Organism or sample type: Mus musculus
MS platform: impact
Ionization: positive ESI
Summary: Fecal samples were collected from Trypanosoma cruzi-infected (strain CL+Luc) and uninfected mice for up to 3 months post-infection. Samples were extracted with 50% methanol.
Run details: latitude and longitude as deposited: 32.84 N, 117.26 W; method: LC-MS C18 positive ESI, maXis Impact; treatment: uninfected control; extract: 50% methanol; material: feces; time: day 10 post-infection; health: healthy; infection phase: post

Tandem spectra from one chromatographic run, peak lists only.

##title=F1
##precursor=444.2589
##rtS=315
mz	height
122.065	18
124.081	5
138.096	100
139.099	10
140.111	13
207.153	17
235.147	7
251.179	51
252.182	7
279.174	9
$$$$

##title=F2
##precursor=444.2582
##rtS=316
mz	height
122.065	21
124.079	5
138.096	100
139.099	10
140.111	14
207.153	18
235.147	8
251.179	47
252.181	8
279.173	9
$$$$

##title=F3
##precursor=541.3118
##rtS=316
mz	height
116.076	17
120.086	12
138.096	63
207.153	15
235.148	11
251.179	100
252.182	17
263.142	19
279.173	53
426.241	20
$$$$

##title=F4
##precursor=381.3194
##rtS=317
mz	height
121.106	22
257.194	26
344.260	26
346.278	100
348.294	27
361.287	35
363.303	62
364.287	44
365.320	22
381.314	80
$$$$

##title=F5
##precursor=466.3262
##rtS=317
mz	height
85.034	51
123.049	94
124.053	7
144.107	13
163.078	8
277.220	22
305.215	100
306.216	20
407.245	19
408.249	8
$$$$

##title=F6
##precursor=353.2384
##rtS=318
mz	height
107.089	6
117.074	7
133.106	8
145.106	6
151.045	6
179.037	100
180.040	8
317.181	8
335.194	10
351.213	8
$$$$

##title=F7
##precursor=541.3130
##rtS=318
mz	height
116.076	23
138.096	57
207.154	13
227.107	14
235.146	14
251.179	100
252.182	15
263.144	25
279.175	49
426.241	17
$$$$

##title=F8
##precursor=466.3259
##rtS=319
mz	height
85.034	42
123.049	75
124.052	8
144.107	11
163.079	7
277.219	18
305.214	74
306.218	17
407.246	17
466.319	100
$$$$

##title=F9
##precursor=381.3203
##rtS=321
mz	height
135.086	24
151.080	58
163.080	57
247.210	19
275.205	40
292.231	36
346.277	100
347.281	21
363.304	84
364.305	20
$$$$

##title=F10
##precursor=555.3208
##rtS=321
mz	height
85.034	57
119.091	33
122.031	49
130.054	100
133.105	31
144.107	49
189.169	85
333.208	57
394.298	36
553.302	39
$$$$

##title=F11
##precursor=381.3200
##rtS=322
mz	height
135.086	17
151.080	60
163.080	52
247.209	19
275.203	39
292.230	42
346.277	98
347.280	21
363.304	100
364.305	21
$$$$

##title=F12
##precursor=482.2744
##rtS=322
mz	height
86.102	21
158.101	32
169.138	21
176.111	100
188.148	43
245.168	21
289.195	98
317.184	29
335.193	77
353.202	54
$$$$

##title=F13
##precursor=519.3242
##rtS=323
mz	height
142.942	4
335.190	4
445.278	19
446.284	5
447.295	100
448.300	23
449.303	4
516.343	7
517.298	35
$$$$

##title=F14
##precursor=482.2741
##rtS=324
mz	height
86.102	12
158.101	18
176.111	52
188.148	21
241.157	13
289.194	41
317.184	24
335.192	100
336.196	17
353.202	68
$$$$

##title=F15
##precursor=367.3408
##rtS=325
mz	height
72.086	27
105.075	31
119.091	23
133.105	26
330.282	100
331.286	21
332.298	43
347.308	26
350.307	40
367.337	23
$$$$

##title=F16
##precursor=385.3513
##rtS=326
mz	height
72.087	10
95.091	6
121.106	4
135.121	4
332.298	7
350.309	100
351.311	22
367.335	55
368.333	11
385.347	5
$$$$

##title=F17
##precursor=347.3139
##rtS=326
mz	height
241.047	86
242.050	12
258.007	53
259.011	11
284.010	6
299.034	100
300.038	26
301.031	9
330.281	15
345.040	37
$$$$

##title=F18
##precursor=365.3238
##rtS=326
mz	height
72.085	18
105.075	23
119.091	17
131.090	17
133.106	23
175.152	18
217.197	18
330.282	100
331.284	17
347.310	23
$$$$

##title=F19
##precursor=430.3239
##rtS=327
mz	height
85.034	37
95.091	15
135.121	12
147.120	14
159.121	14
287.224	32
325.239	18
355.265	21
356.266	15
430.318	100
$$$$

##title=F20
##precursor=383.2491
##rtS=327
mz	height
72.088	11
151.080	15
163.080	15
275.204	13
292.232	10
346.278	30
350.308	100
363.302	22
367.334	47
368.337	11
$$$$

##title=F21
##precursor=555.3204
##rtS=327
mz	height
85.034	97
119.090	28
122.032	31
130.091	48
133.105	23
144.106	50
183.069	25
189.168	34
274.114	27
333.209	100
$$$$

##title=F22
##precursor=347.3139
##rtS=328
mz	height
93.074	9
107.091	12
241.047	61
242.050	11
258.008	35
259.010	9
299.034	100
300.037	18
301.031	9
345.039	27
$$$$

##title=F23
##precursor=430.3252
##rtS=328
mz	height
85.035	100
121.107	38
133.107	41
147.121	48
159.121	63
161.137	49
287.225	77
355.265	58
356.269	81
413.306	57
$$$$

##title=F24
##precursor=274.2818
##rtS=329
mz	height
70.072	2
88.081	10
102.096	3
106.091	9
149.102	1
212.242	1
230.252	2
256.267	19
257.270	1
274.278	100
$$$$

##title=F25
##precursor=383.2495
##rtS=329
mz	height
72.087	26
126.096	31
163.080	24
292.232	20
346.277	83
347.280	24
350.309	100
363.304	78
366.302	26
367.334	56
$$$$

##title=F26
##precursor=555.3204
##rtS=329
mz	height
85.034	62
119.091	30
122.032	27
130.090	44
131.075	38
144.107	56
164.042	26
189.167	35
274.112	26
333.210	100
$$$$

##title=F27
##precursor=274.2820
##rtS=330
mz	height
70.072	20
88.081	53
102.096	15
106.091	54
149.101	11
159.031	17
214.036	34
230.250	21
256.268	100
257.270	17
$$$$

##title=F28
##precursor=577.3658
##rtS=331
mz	height
176.111	2
263.144	2
289.195	5
290.200	1
317.187	2
505.336	33
506.339	8
507.342	1
575.330	1
577.358	100
$$$$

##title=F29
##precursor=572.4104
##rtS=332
mz	height
103.080	12
117.096	7
131.075	100
132.078	6
175.137	4
189.116	9
505.337	69
$$$$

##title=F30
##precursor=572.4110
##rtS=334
mz	height
103.081	15
117.096	7
131.075	100
132.078	8
175.137	5
189.116	8
247.156	4
505.337	71
$$$$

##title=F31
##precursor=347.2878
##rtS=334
mz	height
81.076	48
93.075	31
95.092	100
109.106	62
121.106	62
123.122	43
135.122	46
147.122	32
261.224	73
279.237	82
$$$$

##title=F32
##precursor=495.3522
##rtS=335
mz	height
128.076	23
130.090	20
149.100	27
183.189	25
255.174	100
331.231	20
432.311	27
477.334	48
478.337	18
495.347	27
$$$$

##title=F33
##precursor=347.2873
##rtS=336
mz	height
81.075	42
95.091	100
107.091	51
109.107	72
121.105	71
123.122	39
135.122	56
147.120	34
261.224	70
279.234	91
$$$$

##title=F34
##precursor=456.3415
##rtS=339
mz	height
85.034	26
121.106	11
135.122	14
144.106	9
149.101	24
149.137	9
189.131	11
277.220	29
351.254	14
456.335	100
$$$$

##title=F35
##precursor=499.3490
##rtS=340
mz	height
85.033	13
149.102	34
159.124	15
209.121	24
313.214	16
327.202	15
333.242	14
481.333	28
497.296	54
497.328	100
$$$$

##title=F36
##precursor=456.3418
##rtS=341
mz	height
85.034	100
121.105	47
133.107	25
135.121	45
144.106	28
149.100	84
189.131	34
277.222	80
351.258	24
379.250	27
$$$$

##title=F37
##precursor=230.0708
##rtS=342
mz	height
130.034	18
156.085	12
158.066	29
169.056	27
174.042	23
186.042	7
202.036	87
202.073	10
203.038	11
230.068	100
$$$$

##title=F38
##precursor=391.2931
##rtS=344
mz	height
145.106	38
147.121	66
159.122	49
161.137	55
201.168	39
215.183	59
309.261	54
327.271	59
337.255	43
355.266	100
$$$$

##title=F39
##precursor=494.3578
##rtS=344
mz	height
85.034	38
123.049	68
124.053	6
144.106	13
149.100	6
305.250	20
333.245	100
334.249	26
435.276	20
436.282	9
$$$$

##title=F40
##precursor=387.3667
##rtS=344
mz	height
145.106	13
147.122	16
159.121	20
215.183	16
309.260	14
352.323	100
353.324	28
355.265	28
369.351	52
370.347	13
$$$$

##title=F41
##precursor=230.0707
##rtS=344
mz	height
130.033	28
156.085	11
158.064	36
159.032	7
169.056	29
174.043	24
202.036	89
203.039	11
215.043	8
230.068	100
$$$$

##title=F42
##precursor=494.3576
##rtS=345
mz	height
85.034	59
123.049	100
124.053	8
144.107	15
163.079	6
305.251	24
306.255	8
333.246	98
334.249	29
435.278	21
$$$$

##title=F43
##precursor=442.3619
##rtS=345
mz	height
83.091	2
85.034	42
95.091	3
109.106	4
121.106	2
144.106	10
149.101	4
245.230	2
263.243	3
442.355	100
$$$$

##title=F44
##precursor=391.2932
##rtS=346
mz	height
133.106	40
147.121	59
159.121	58
161.137	59
215.183	42
309.261	51
327.271	49
337.253	44
355.266	100
356.270	37
$$$$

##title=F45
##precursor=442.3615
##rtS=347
mz	height
83.091	3
85.034	66
86.037	3
95.090	5
121.106	3
144.107	12
149.101	9
189.132	3
263.242	4
442.355	100
$$$$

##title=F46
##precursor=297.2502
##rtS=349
mz	height
79.060	24
81.076	60
93.076	34
95.091	100
107.090	35
109.106	62
121.106	51
133.106	25
135.122	45
279.235	32
$$$$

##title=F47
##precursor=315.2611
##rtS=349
mz	height
81.076	69
93.076	40
95.091	100
107.090	34
109.107	83
121.106	45
123.121	32
133.106	29
135.122	36
261.224	28
$$$$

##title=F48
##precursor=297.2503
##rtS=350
mz	height
79.061	25
81.076	56
93.076	35
95.091	100
105.075	27
107.092	29
109.106	52
121.106	46
133.106	33
135.122	45
$$$$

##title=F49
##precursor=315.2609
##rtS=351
mz	height
81.076	90
93.075	45
95.091	100
105.075	31
107.091	41
109.106	100
121.106	49
123.121	38
135.122	45
161.137	31
$$$$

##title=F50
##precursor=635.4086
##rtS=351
mz	height
131.076	1
325.238	1
337.239	1
563.378	18
564.382	5
565.382	1
635.399	100
$$$$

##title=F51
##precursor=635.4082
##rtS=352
mz	height
337.238	3
563.377	100
564.381	33
565.385	5
$$$$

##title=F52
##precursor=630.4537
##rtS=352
mz	height
103.080	15
117.095	9
131.075	100
132.078	7
175.136	8
189.117	9
247.159	5
563.379	39
$$$$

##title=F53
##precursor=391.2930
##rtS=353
mz	height
145.105	60
147.121	19
149.137	22
199.152	25
213.168	18
215.183	23
309.260	100
310.263	26
337.255	24
355.266	55
$$$$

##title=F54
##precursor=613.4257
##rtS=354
mz	height
103.080	31
131.074	100
132.075	7
159.124	4
189.114	4
309.260	11
355.264	11
447.235	5
462.263	5
611.361	5
$$$$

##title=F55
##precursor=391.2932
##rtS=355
mz	height
145.105	59
147.121	17
149.137	25
199.152	23
213.167	17
215.183	22
309.260	100
310.264	25
337.255	22
355.265	55
$$$$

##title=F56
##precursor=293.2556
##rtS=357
mz	height
67.062	27
79.062	23
81.076	65
93.076	40
95.091	100
107.091	36
109.106	36
121.107	22
131.090	20
159.121	19
$$$$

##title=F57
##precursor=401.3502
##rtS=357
mz	height
107.091	34
133.105	34
135.121	52
147.121	52
149.137	34
161.137	54
175.153	42
201.169	47
215.185	44
383.333	100
$$$$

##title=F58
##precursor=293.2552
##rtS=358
mz	height
67.061	30
79.060	22
81.076	100
93.074	25
95.091	93
109.106	39
121.107	20
131.090	25
133.105	20
159.122	29
$$$$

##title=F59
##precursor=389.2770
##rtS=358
mz	height
145.106	66
147.121	100
161.137	28
199.152	36
213.168	39
307.246	30
309.261	63
325.255	98
353.251	41
355.266	31
$$$$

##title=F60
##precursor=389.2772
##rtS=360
mz	height
145.106	81
147.122	100
159.121	29
199.152	36
213.169	33
307.246	28
309.261	52
325.255	90
353.250	34
355.265	34
$$$$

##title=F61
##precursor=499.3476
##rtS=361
mz	height
161.138	2
335.189	4
349.206	3
353.200	4
367.217	9
368.224	8
377.204	5
385.230	4
497.324	11
499.341	100
$$$$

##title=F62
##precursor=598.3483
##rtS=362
mz	height
146.064	54
162.060	84
163.062	12
190.054	69
191.057	8
208.064	100
209.068	9
355.266	84
356.269	26
462.265	6
$$$$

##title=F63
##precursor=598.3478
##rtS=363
mz	height
146.064	23
162.060	100
163.063	8
190.054	54
191.057	7
208.064	84
209.067	9
245.157	5
355.266	66
356.269	19
$$$$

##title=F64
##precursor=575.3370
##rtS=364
mz	height
158.101	9
172.120	15
229.160	10
271.183	100
272.186	21
299.178	46
300.180	10
319.187	25
347.181	10
412.262	11
$$$$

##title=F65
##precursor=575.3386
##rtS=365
mz	height
158.100	13
172.120	14
229.160	11
271.185	100
272.188	24
299.178	46
300.182	10
319.186	29
347.182	11
412.260	12
$$$$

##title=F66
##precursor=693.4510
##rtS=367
mz	height
131.075	1
351.256	1
367.249	1
621.420	12
622.425	4
623.425	1
693.441	100
$$$$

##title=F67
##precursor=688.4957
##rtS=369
mz	height
103.080	11
117.096	12
131.075	100
132.078	7
175.137	6
189.116	13
247.160	5
305.198	3
621.422	24
$$$$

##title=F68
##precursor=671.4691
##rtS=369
mz	height
103.081	23
117.096	12
131.075	100
132.078	8
175.137	5
189.118	7
233.174	3
$$$$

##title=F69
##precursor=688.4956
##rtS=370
mz	height
103.080	16
117.097	6
131.075	100
132.077	9
175.137	7
189.115	12
247.157	7
305.198	3
621.421	23
688.488	5
$$$$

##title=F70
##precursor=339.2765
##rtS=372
mz	height
107.091	22
121.105	14
133.106	16
135.122	16
159.124	22
165.022	30
225.164	13
241.199	15
321.260	100
322.263	22
$$$$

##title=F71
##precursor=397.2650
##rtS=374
mz	height
85.034	60
135.122	36
144.107	23
147.121	27
149.137	25
161.138	36
163.151	24
175.150	26
357.282	100
358.286	26
$$$$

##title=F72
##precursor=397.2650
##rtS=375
mz	height
85.034	46
107.090	30
119.091	19
135.121	25
144.107	19
147.120	22
195.143	21
203.184	19
357.283	100
358.284	21
$$$$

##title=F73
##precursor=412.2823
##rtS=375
mz	height
135.121	19
147.122	25
149.138	18
161.137	17
175.152	16
215.183	17
247.174	20
355.262	18
357.282	100
358.285	27
$$$$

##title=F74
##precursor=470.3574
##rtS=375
mz	height
85.034	100
95.089	25
121.107	51
135.121	26
144.106	28
147.121	25
277.220	87
361.246	24
379.252	30
449.259	30
$$$$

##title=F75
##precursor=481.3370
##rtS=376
mz	height
149.100	9
306.283	100
307.287	31
308.288	4
397.276	9
398.281	3
481.331	99
$$$$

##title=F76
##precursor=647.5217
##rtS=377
mz	height
95.090	5
109.106	6
123.122	5
243.213	5
261.225	25
262.228	7
279.236	100
280.238	22
297.245	32
298.249	6
$$$$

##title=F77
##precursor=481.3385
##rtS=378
mz	height
149.101	11
184.079	11
191.110	5
306.283	100
307.286	40
313.217	7
341.210	6
397.274	21
398.276	7
463.327	4
$$$$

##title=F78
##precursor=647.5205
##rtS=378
mz	height
95.092	7
109.107	6
123.121	6
243.216	4
261.224	19
262.229	4
279.236	100
280.240	20
297.245	26
298.250	5
$$$$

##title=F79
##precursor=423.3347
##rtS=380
mz	height
107.092	6
109.107	5
121.106	8
123.048	8
137.064	6
145.108	4
149.101	100
149.136	7
150.103	12
189.132	12
$$$$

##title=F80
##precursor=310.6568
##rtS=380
mz	height
123.049	100
202.022	8
204.038	13
220.033	19
222.046	9
230.017	15
238.042	17
240.059	11
248.026	28
266.037	51
$$$$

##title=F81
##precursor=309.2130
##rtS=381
mz	height
123.048	100
186.026	14
202.019	16
220.033	14
222.047	14
230.015	14
238.041	23
240.060	12
248.025	29
266.036	62
$$$$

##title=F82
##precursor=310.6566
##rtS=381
mz	height
123.049	100
202.022	15
220.032	25
222.047	17
230.016	13
238.042	30
240.057	24
248.027	39
266.037	88
267.036	12
$$$$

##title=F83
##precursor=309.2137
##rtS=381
mz	height
123.049	100
202.019	10
204.038	18
220.033	22
222.048	10
230.016	15
238.042	21
248.026	36
249.188	9
266.037	61
$$$$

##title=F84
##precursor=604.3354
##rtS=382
mz	height
146.064	5
192.070	9
214.051	100
215.054	16
355.266	4
357.277	4
413.267	43
414.271	8
431.279	3
$$$$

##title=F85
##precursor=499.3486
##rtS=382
mz	height
104.113	4
307.237	3
333.241	11
334.245	3
461.293	11
461.792	5
479.312	5
496.298	5
497.323	100
497.801	12
$$$$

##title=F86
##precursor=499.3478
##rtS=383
mz	height
121.110	1
275.201	1
333.241	5
461.291	5
461.792	4
479.315	3
496.284	2
497.322	37
497.808	6
499.341	100
$$$$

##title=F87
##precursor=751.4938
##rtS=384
mz	height
131.074	21
132.078	9
679.462	100
680.465	35
$$$$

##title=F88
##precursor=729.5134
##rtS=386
mz	height
103.080	14
117.096	12
131.075	100
132.078	10
175.135	8
189.116	9
233.180	5
$$$$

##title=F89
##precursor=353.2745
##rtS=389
mz	height
151.045	4
179.038	100
180.041	5
197.052	5
$$$$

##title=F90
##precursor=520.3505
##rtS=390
mz	height
86.102	5
104.112	20
125.004	5
184.078	100
185.081	7
258.114	4
502.331	4
520.343	23
$$$$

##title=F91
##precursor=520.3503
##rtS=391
mz	height
86.102	5
104.112	24
125.005	7
184.078	100
185.080	6
258.112	3
337.275	3
502.331	4
$$$$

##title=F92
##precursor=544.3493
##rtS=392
mz	height
86.101	7
104.113	26
125.004	12
146.987	7
184.077	100
421.125	13
422.125	6
483.253	20
484.252	6
526.325	6
$$$$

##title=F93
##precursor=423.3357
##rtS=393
mz	height
95.090	8
105.074	7
107.091	7
121.105	11
133.107	11
149.100	100
175.116	12
189.132	40
203.145	10
252.275	7
$$$$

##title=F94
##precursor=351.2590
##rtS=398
mz	height
123.048	5
151.044	7
179.036	10
307.190	4
325.208	18
349.239	19
351.255	100
$$$$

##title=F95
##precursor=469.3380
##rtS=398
mz	height
98.989	8
131.075	17
147.121	8
149.101	21
150.105	7
155.014	16
190.136	8
466.334	8
467.319	7
469.332	100
$$$$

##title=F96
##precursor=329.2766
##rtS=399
mz	height
81.076	65
93.075	33
95.091	100
107.091	37
109.107	77
121.106	40
123.123	35
135.120	46
261.224	45
279.236	30
$$$$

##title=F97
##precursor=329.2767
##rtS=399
mz	height
81.076	68
95.091	100
107.090	33
109.106	92
119.090	31
121.107	46
123.121	32
135.121	48
261.224	32
279.234	34
$$$$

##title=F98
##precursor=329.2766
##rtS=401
mz	height
79.061	35
81.076	78
93.076	38
95.091	100
109.107	69
121.106	72
123.122	36
133.106	38
135.122	47
279.235	35
$$$$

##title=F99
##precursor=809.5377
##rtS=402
mz	height
131.075	78
132.078	17
351.255	26
483.310	52
737.503	100
738.503	37
$$$$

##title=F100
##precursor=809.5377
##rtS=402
mz	height
131.076	51
132.078	12
351.255	15
483.308	25
737.502	100
738.512	23
$$$$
